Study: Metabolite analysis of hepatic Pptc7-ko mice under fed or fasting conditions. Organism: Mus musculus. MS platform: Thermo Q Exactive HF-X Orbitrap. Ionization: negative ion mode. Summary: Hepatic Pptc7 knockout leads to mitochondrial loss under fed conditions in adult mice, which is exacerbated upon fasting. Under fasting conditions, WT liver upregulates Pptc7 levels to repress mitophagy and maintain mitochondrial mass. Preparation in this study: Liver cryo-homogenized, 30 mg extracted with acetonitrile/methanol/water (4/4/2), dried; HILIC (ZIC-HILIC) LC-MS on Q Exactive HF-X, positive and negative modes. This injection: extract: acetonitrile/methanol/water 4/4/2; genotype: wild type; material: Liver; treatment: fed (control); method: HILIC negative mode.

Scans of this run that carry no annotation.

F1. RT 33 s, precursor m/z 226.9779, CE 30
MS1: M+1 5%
strong (>30%): 112.9845
medium (5-30%): 68.9946

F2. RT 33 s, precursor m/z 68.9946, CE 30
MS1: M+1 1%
strong (>30%): 68.9946
weak (<5%): 52.4631 52.5398 54.8901 56.0552 57.8076 65.7417

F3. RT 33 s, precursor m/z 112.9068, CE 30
strong (>30%): 68.9946

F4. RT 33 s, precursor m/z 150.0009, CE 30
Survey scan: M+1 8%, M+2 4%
strong (>30%): 150.0010
weak (<5%): 149.8822 150.1163

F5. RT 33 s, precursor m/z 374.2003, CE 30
strong (>30%): 124.0063 374.2035
medium (5-30%): 126.0021

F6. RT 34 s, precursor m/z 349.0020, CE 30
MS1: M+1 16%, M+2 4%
strong (>30%): 269.0455

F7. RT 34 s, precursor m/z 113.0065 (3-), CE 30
strong (>30%): 68.9947

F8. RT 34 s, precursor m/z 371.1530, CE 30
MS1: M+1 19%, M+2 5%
strong (>30%): 223.0972 307.1550 356.1298 371.1528
medium (5-30%): 124.0064 181.0863 245.0850 289.1445 291.1601 294.1471

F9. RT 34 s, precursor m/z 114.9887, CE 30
strong (>30%): 68.9947
medium (5-30%): 114.9888

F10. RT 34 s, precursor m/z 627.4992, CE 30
strong (>30%): 627.4993
medium (5-30%): 112.9843 226.8836
weak (<5%): 78.9577 79.9562 85.8793 124.0061 300.7070 307.0727 447.1346

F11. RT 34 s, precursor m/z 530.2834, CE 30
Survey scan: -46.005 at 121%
strong (>30%): 530.2826
medium (5-30%): 122.9748
weak (<5%): 68.9946 96.9591 112.9847 124.0064 124.9705 152.9949 301.2173 302.2205

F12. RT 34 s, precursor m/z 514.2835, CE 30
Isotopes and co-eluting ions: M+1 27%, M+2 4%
strong (>30%): 514.2844
weak (<5%): 513.5276
